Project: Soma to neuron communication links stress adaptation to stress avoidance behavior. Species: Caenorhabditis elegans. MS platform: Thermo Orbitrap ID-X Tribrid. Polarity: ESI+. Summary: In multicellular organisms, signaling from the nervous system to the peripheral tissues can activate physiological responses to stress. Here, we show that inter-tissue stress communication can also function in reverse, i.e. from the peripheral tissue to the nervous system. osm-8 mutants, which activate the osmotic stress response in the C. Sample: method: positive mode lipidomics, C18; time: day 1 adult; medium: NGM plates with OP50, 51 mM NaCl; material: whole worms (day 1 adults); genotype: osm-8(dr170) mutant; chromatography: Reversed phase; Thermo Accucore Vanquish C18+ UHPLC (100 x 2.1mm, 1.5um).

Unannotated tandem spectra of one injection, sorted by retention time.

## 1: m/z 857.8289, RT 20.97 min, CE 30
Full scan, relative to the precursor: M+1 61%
95.085 100
109.101 67
331.267 45
570.552 67
601.514 51
826.576 45

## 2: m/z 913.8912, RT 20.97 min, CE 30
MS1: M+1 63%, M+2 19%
97.101 2
102.128 100
103.131 2
107.085 3
109.101 4
121.101 5
123.117 2
135.117 3
149.132 2
163.148 3
589.520 2
590.520 4
599.501 4
600.506 6
613.518 4
614.523 7
615.528 3
616.536 2
617.545 5
618.553 8
628.532 3

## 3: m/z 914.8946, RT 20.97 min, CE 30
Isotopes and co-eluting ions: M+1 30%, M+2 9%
102.128 100
103.131 12
109.101 2
121.100 3
591.526 2
600.505 3
601.512 3
614.521 3
615.527 4
617.549 2
618.558 3
619.561 3

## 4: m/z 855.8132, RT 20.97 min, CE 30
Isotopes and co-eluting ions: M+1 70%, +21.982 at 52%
103.358 86
117.165 78
384.974 87
551.592 100

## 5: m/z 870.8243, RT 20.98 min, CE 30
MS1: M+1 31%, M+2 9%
97.966 93
122.032 87
182.932 93
326.266 96
370.969 100

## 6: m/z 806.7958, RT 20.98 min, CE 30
88.112 100
103.861 28
315.086 23
692.206 25

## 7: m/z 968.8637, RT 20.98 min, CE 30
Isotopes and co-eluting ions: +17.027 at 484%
115.931 69
154.061 70
252.255 75
267.822 77
636.104 94
671.747 87
916.932 100

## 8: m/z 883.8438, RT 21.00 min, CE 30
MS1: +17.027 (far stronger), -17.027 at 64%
97.634 69
109.101 99
289.251 100

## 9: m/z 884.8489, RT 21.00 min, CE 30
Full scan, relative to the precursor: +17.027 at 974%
95.085 100
469.419 62
663.220 64

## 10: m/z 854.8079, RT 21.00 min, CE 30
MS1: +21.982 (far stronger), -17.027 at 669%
139.153 89
213.753 100
547.125 87
679.807 91

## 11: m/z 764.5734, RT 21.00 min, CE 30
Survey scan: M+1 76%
102.128 100
337.828 3
585.228 2
665.420 2

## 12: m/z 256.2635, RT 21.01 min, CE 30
84.865 9
194.009 20
256.263 100

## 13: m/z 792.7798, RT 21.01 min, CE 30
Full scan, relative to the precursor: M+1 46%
102.128 100
158.001 37
171.652 36

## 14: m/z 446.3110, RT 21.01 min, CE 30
65.897 22
88.112 100
102.128 64
114.935 25

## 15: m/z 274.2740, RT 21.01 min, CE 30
56.088 16
93.111 17
123.944 16
220.884 15
274.275 100

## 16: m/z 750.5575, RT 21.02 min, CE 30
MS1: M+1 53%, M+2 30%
88.112 100
121.152 3
183.944 3
246.925 3

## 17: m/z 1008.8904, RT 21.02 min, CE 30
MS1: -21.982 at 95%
120.925 100
125.941 82
189.532 90
207.288 81
317.569 99
928.687 93

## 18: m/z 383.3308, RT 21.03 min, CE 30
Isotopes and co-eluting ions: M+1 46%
54.195 14
62.907 17
93.180 15
268.918 15
383.331 100

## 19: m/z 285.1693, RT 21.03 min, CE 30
61.490 81
64.251 84
66.158 81
85.099 95
121.908 85
179.517 100

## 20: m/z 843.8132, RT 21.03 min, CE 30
95.086 57
97.998 35
147.927 36
148.180 39
325.274 41
554.603 35
575.504 100
817.565 34

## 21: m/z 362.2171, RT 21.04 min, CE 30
58.310 40
60.872 38
61.833 35
71.429 43
88.112 100
102.127 55
121.311 34
139.291 39

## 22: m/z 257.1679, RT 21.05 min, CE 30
67.980 10
73.069 13
175.090 14
257.168 100

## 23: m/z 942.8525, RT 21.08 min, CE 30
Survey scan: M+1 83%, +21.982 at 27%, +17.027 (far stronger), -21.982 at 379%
120.183 93
131.298 85
202.442 80
326.272 88
337.021 98
713.421 100

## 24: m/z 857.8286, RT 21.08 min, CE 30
95.085 53
109.101 50
121.101 35
135.117 42
149.132 34
188.162 27
575.507 45
589.522 100

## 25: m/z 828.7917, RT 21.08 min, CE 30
447.233 19
523.471 57
569.541 38
570.548 100

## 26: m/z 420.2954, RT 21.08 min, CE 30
88.112 100
97.908 33
102.128 51
307.200 31
347.930 35

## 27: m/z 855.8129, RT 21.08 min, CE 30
150.247 77
167.546 80
219.645 100
405.576 78
438.509 87

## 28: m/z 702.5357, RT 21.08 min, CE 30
89.060 88
93.840 14
133.086 100
177.112 31

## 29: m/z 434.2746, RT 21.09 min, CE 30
86.316 23
88.112 100
88.888 22
102.128 26
143.442 21
241.563 24

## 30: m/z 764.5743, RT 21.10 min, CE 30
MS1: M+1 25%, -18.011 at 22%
88.112 2
102.127 100
579.811 2
711.778 2

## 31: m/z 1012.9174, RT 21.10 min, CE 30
137.680 100
248.396 86
807.445 95

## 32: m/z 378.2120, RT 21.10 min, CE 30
71.996 50
88.112 100
166.935 51
274.912 49
316.839 48

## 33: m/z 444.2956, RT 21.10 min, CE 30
53.712 20
60.018 21
68.372 18
88.112 100
92.818 20
102.128 35
174.554 21
245.358 19

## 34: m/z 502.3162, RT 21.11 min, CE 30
88.112 100
102.128 27
152.915 10
186.846 10

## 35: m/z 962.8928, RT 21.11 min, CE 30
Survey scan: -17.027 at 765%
102.127 100
103.131 36
175.530 14
360.744 14

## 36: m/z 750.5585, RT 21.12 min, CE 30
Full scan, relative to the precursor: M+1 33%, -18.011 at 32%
88.112 100
98.006 3
100.944 3
105.882 2
341.831 3
746.221 2

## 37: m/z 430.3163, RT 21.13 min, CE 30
55.079 21
88.112 100
92.519 30
102.128 64
166.295 23

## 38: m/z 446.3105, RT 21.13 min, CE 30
57.631 18
88.112 100
102.128 57
116.755 18
119.936 17

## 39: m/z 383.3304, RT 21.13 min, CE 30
53.011 16
79.102 17
158.114 19
355.033 18
383.333 100

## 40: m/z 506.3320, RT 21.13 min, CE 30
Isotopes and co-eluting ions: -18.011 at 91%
56.288 16
72.222 21
88.112 100
89.191 18
102.128 28
112.813 19
322.524 20
